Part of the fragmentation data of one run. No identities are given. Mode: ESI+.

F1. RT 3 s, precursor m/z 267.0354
59.0318 15
61.0112 20
73.0474 999
75.0268 19
77.0423 15
91.0579 888
93.0371 17
114.0734 44
192.9831 20
209.0121 18
210.9917 21
211.0272 55
223.0278 26
225.0429 60
227.0222 102
229.0017 334
230.9806 13
240.9465 33
247.0125 56
248.9892 36
249.9964 12
250.9701 30
251.0043 75
251.9760 14
252.9833 247
253.9545 11
265.0199 218
267.0350 196

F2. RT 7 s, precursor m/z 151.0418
67.0549 483
69.0581 654
75.0267 259
75.0444 360
77.0233 224
81.0705 402
82.0529 250
91.0576 354
93.0545 283
94.0660 337
95.0860 511
100.9359 818
109.0653 370
109.1014 349
110.0798 403
123.0807 260
139.1281 248
151.0416 999

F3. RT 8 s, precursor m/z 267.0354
59.0319 17
61.0111 25
73.0474 999
75.0268 28
91.0579 857
93.0371 11
114.0737 39
192.9825 16
210.9905 28
211.0266 47
223.0274 23
225.0431 64
227.0225 100
229.0016 346
240.9472 23
247.0129 47
248.9885 32
250.9694 34
251.0042 86
251.9758 14
252.9532 11
252.9833 263
254.9622 17
265.0197 205
265.0505 11
267.0351 209

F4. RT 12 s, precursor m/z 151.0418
67.0549 250
73.0471 339
75.0266 311
75.0443 548
77.0236 278
81.0705 493
91.0578 665
93.0371 338
95.0859 677
98.0870 226
100.9359 833
109.0648 589
109.1018 281
119.0783 263
123.0445 317
123.1164 267
151.0417 999

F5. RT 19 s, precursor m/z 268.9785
83.9757 29
89.8956 38
247.0838 29
268.9783 999

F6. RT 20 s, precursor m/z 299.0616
107.0162 56
281.0529 74
283.0305 303
299.0615 999

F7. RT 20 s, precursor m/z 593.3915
74.0970 999
147.1859 113
183.1623 582
185.1591 155
216.8644 160
216.8898 57
261.9164 33
261.9845 26
303.3362 57
425.9522 28

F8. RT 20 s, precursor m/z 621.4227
57.0705 14
74.0970 999
78.9870 14
140.9376 11
147.1857 96
183.1350 15
183.1624 557
185.1597 126
230.8554 13
240.7283 14

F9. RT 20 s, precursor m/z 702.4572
74.0970 999
121.9269 26
147.1857 157
183.1623 888
185.1588 204
223.0570 48
292.2270 54
308.7224 27
484.6574 30

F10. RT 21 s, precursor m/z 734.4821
74.0089 35
74.0970 999
85.1118 36
112.9732 37
147.1856 136
183.1624 591
185.1596 550
246.7867 37
257.1495 35
303.3210 90
376.4414 38
433.7114 43

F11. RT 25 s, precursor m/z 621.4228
74.0971 999
147.1858 93
183.1624 573
185.1595 158
216.9801 78
217.0055 25
303.3095 15
303.3416 19

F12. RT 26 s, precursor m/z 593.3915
74.0970 999
147.1861 112
183.1624 541
185.1598 153

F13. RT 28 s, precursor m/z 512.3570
74.0970 999
147.1862 106
183.1622 280
185.1601 83
216.8679 373
303.3356 106

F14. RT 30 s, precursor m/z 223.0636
68.9828 82
82.0144 43
83.0155 43
86.9935 113
87.9944 66
100.0250 50
105.0039 67
106.0054 44
110.0092 112
111.0103 60
128.0195 562
129.0205 450
146.0303 138
147.0308 131
152.0366 44
172.0806 58
181.9607 53
198.9263 113
199.9269 999
200.0772 136
200.9233 276
209.0118 42
216.9363 48
217.9375 718
218.0891 66
218.9340 186
218.9844 85
223.0635 60

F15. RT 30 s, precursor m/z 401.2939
57.0831 26
190.9891 90
200.9733 66
218.1203 41
218.1451 68
218.9838 999
219.0084 32
219.9846 141
230.9689 106
240.9529 515
241.9546 101
241.9992 61
248.9803 51
258.9314 39
258.9635 989
258.9953 37
259.9644 230
276.9441 40
276.9742 171
281.9791 45
286.9941 29
303.3199 36
316.9535 48
332.9644 63
354.9337 76
372.9444 654
373.9445 267
395.9593 44

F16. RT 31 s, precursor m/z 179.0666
100.0251 11
115.0241 101
128.0194 16
133.0347 830
133.0652 12
138.0404 46
151.0451 400
156.0506 999
161.0960 13
174.0251 70
174.0611 409
179.0650 146

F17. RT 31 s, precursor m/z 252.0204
144.9836 20
162.9939 103
191.0244 47
201.0097 22
203.0251 250
210.9960 17
219.0201 149
228.9280 13
229.0039 92
247.0149 999

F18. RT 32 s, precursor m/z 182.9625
68.9828 23
86.9932 29
98.9782 90
104.0196 11
105.0037 22
116.9886 212
126.9728 41
132.0510 15
134.9990 572
144.9833 142
153.0095 313
154.9676 20
158.0150 23
160.0458 19
160.0640 30
160.0820 23
162.9938 999
172.9782 118
176.0254 17
178.0746 21

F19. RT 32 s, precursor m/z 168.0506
84.9605 14
100.0757 12
134.9986 17
140.0557 110
145.0346 23
158.0663 999
162.9938 88
168.0509 29

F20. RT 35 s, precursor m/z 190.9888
68.9828 116
82.0144 110
84.9602 26
86.9933 170
87.9943 21
100.0248 224
101.0258 36
105.0037 166
106.0046 19
110.0091 148
118.0351 77
123.0142 26
128.0195 999
129.0206 166
130.0168 94
146.0299 230
147.0314 49
148.0275 22
151.0353 65
162.9940 40
173.9765 48
174.9761 33
176.9803 65
180.9597 106
185.9856 194
187.9863 19
188.9874 17
190.9888 244

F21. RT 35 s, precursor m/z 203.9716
68.9827 26
82.0143 100
83.0150 235
84.9602 63
86.9932 35
100.0249 260
101.0256 799
105.0035 50
118.0352 90
119.0361 347
124.0420 27
128.0197 135
137.9968 29
146.0303 26
158.9891 39
165.9923 45
169.9978 26
179.9814 77
180.9445 46
180.9601 206
180.9821 560
181.0339 28
186.0611 44
193.9876 216
197.9922 154
198.9254 40
198.9697 58
198.9928 999

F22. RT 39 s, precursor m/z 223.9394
68.9828 99
70.9803 20
82.0144 50
84.9601 32
86.9932 117
88.9907 19
100.0246 73
102.0219 14
105.0037 71
107.0010 15
110.0090 123
112.0065 19
118.0349 24
128.0195 748
130.0168 120
146.0299 172
148.0275 32
151.0351 38
165.9199 23
180.9598 14
182.9133 50
182.9578 26
190.9889 74
200.9234 999
209.9557 42
218.9340 658
218.9836 192
223.9394 310

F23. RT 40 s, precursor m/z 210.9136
80.9485 191
82.9455 999
84.9601 72
128.0194 59
132.0717 186
160.0641 148
178.0740 54
182.9572 80
188.0583 298

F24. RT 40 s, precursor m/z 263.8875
64.0164 999
80.9483 150
82.9458 55
84.9601 58
164.9205 51

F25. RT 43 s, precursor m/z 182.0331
58.9540 125
69.0451 16
76.9649 18
82.0141 21
84.0119 33
94.9751 24
99.9803 234
100.0246 26
102.0223 112
117.9908 928
120.0329 56
122.0601 16
136.0012 999
141.0066 66
159.0160 158
163.9386 39

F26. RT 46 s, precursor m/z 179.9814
58.9989 17
82.0144 350
100.0248 999
118.0352 443
121.0892 19
123.0406 36
141.0509 25
156.9657 29
157.0181 13
161.9406 11
161.9716 14
174.9762 54
179.9813 300

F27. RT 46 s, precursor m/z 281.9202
59.0503 55
64.0165 999
201.9301 104

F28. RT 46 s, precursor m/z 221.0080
73.0474 313
73.9704 39
80.9485 51
82.0143 242
91.0579 319
100.0248 487
104.0779 40
118.0352 175
179.9811 596
197.9918 999
201.0896 40
202.9976 82
221.0085 59

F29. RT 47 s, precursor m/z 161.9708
65.0896 23
82.0143 270
96.0441 22
100.0248 999
102.9029 55
116.0704 25
118.0351 540
120.9889 26
123.0406 68
138.9987 36
141.0510 38

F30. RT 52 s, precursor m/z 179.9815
58.9986 16
82.0144 329
100.0248 999
118.0352 453
121.0646 13
121.0889 19
123.0406 51
134.0963 30
138.0545 10
141.0508 30
149.0712 12
152.0700 16
156.9651 38
157.0182 17
162.0551 14
162.0909 88
174.9749 47
179.9811 319

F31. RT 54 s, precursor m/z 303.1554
59.0497 691
60.0450 547
74.0605 643
74.0970 529
80.9483 508
82.0658 799
110.0603 812
111.0438 527
112.0763 570
134.0598 535
140.0702 466
152.0707 802
166.0864 636
167.0695 902
187.1044 464
194.9446 447
243.1348 999
257.1494 485
271.1294 741

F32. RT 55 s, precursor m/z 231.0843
52.9780 44
69.0343 42
70.0659 38
74.0607 52
84.0450 99
84.9606 56
97.0286 40
111.0447 50
112.0763 51
126.0549 64
130.0865 107
136.0400 97
153.0663 114
167.0816 98
171.0759 53
186.1283 80
195.0769 91
213.0638 50
220.9214 50
222.0965 69
231.0836 999

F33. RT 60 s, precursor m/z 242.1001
60.0524 53
64.9609 64
84.0809 54
96.0820 71
108.0816 81
128.0714 61
150.0541 57
150.0916 109
156.1008 65
168.1023 72
178.1220 85
182.0813 85
182.1178 134
182.1541 101
188.8939 65
196.1320 91
210.0721 89
218.9843 96
224.1646 93
242.0984 999

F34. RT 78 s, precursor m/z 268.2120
57.0706 83
74.0971 999
87.0441 11
112.0759 10
138.0558 12
148.1133 10
166.0865 11
171.0140 11
176.1077 13
180.1022 11
194.1181 35
204.0663 12
204.1015 18
206.1180 13
208.1333 18
222.0758 11
222.1489 22
232.0962 15
250.0717 17
250.1068 59
250.1437 18

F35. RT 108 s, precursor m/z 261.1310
59.9108 20
93.0701 26
110.0596 20
117.0698 30
128.0626 33
143.0854 26
145.0647 42
147.0798 24
150.0910 32
159.0802 46
161.0950 29
171.0798 31
173.0605 33
173.0961 58
187.0745 52
215.0696 48
215.1056 32
218.9112 87
243.1100 47
261.1288 999

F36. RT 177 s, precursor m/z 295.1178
105.0701 419
107.0855 471
109.0648 454
119.0855 443
121.0652 358
131.0854 637
133.1013 511
135.0804 428
135.1168 420
145.1012 479
147.0801 644
159.0807 378
159.1167 506
161.0591 432
161.0956 727
163.0753 584
175.0748 715
175.1112 357
177.0913 560
189.0907 999
203.0701 670
203.1062 769
205.0846 384
231.1019 647
232.0975 365
249.1146 485
249.1588 391
277.1139 678

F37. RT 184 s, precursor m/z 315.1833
60.0452 103
74.0972 227
81.0704 104
91.0547 101
93.0703 106
100.0759 104
119.0857 135
131.0857 103
143.0854 111
147.0810 99
157.1012 123
159.0806 116
163.0759 91
169.1011 109
191.0697 108
195.1179 100
199.1119 97
220.1701 104
227.1067 104
241.0876 103
241.1236 103
261.1949 103
269.1167 142
279.2059 236
287.1275 91
297.1732 122
303.3307 90
315.1814 999

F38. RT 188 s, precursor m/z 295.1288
109.0647 327
119.0857 318
121.0649 272
124.0759 305
131.0856 256
133.0648 250
133.1015 254
135.0804 268
145.1012 362
147.0803 310
149.0960 239
159.0798 241
161.0959 391
163.0753 310
173.0966 251
175.0745 400
175.1118 302
189.0901 469
190.0862 277
203.0699 308
203.1059 406
218.9010 401
222.0994 254
231.1008 411
249.1163 310
250.1070 320
277.1125 363
295.1276 999

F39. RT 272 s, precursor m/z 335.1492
74.0972 463
107.0859 490
143.0859 554
145.1018 648
157.1012 719
159.0806 529
159.1169 679
171.1166 589
173.0959 662
175.1118 491
187.0761 446
187.1111 714
189.0913 430
197.0969 436
199.1123 448
201.0913 739
201.1279 600
211.1119 436
215.1071 965
225.1273 574
229.1224 835
243.1018 478
243.1378 786
271.1331 999
275.1298 431
289.1438 649
299.1277 538
317.1398 726

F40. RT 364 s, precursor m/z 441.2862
57.0706 68
58.0660 117
74.0971 999
75.1004 120
109.0651 49
123.0807 41
133.1017 38
135.0817 44
173.0965 55
181.0648 753
238.1227 294
266.1174 775
345.1174 41
351.1701 63

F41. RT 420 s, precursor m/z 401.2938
57.0706 27
74.0970 999
81.0701 31
95.0862 35
105.0705 27
109.0652 26
119.0861 33
149.0960 28
157.1016 27
169.1021 26
183.1623 105
187.1124 29
203.1061 28
218.8256 25
281.1575 24
295.1717 35
295.3704 30
303.3381 32
383.1870 35

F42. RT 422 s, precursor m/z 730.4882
74.0970 999
124.8795 59
147.1858 101
183.1623 750
185.1594 155
219.0556 132
219.0798 110
258.9427 57
297.3112 53
301.2680 49
303.3081 56
369.9546 53
465.9781 55
592.7000 50

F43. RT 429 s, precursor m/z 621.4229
57.0709 33
74.0971 999
147.1861 89
178.8541 29
183.1624 441
185.1605 106
218.1740 154
507.0778 31

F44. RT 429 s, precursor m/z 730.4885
74.0971 999
133.1437 56
147.1855 123
183.1625 756
185.1595 121
215.2113 48
219.0316 161
303.3321 48
675.9222 54

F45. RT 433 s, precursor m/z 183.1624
56.9431 24
57.0706 67
72.9378 62
74.0971 999
81.0705 26
90.0586 16
95.0861 19
97.9692 21
98.9850 17
102.9493 18
109.0648 22
109.1011 21
113.9641 227
118.9675 26
119.0854 16
123.0805 30
131.9739 86
137.0966 40
141.9591 28
153.0695 15
155.0857 47
155.9753 33
159.9456 46
159.9694 45
168.0938 54
177.9571 21

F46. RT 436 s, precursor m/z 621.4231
64.9210 30
74.0971 999
147.1859 80
183.1628 443
185.1594 94
242.1491 36
303.3142 39
334.8470 29

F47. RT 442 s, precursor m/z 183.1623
56.9432 18
57.0707 74
63.0341 14
69.0708 19
72.9378 71
74.0970 999
81.0707 35
90.9487 27
95.0499 17
95.0863 25
97.9695 31
98.9849 27
109.0653 23
109.1019 15
113.9639 235
118.9680 29
123.0809 38
131.9739 96
137.0024 15
141.9593 36
148.9776 16
154.9913 23
155.0863 34
155.9756 23
159.9456 36
159.9697 41
164.0957 15
168.0944 45

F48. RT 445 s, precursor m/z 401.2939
57.0709 36
74.0971 999
75.1003 27
81.0706 22
107.0856 26
138.1156 24
171.1174 27
183.1620 130
218.0149 122
221.1319 34
293.1548 32
303.3147 34
313.1808 29
314.2173 24
337.1816 37

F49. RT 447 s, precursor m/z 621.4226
57.0705 35
62.0410 27
74.0970 999
147.1853 77
149.1529 27
183.1624 462
185.1590 133
253.0123 36
303.3255 50
346.1296 27

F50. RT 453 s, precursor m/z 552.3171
57.0707 108
64.0436 29
74.0970 999
218.1669 138
219.1760 31
303.3389 27

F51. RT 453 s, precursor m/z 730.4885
54.9892 33
74.0971 999
147.1855 149
183.1624 913
185.1593 128
216.9326 328
292.2277 53
303.3173 74
315.2773 41
347.1204 41
513.9647 42

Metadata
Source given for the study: environmental samples
MS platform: Q Exactive HF
Preparation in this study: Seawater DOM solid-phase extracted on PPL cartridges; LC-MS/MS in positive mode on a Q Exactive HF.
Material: seawater dissolved organic matter
Extract: PPL solid-phase extraction
Setting: ocean cast 67
Method: LC-MS/MS positive mode, Q Exactive HF
Project: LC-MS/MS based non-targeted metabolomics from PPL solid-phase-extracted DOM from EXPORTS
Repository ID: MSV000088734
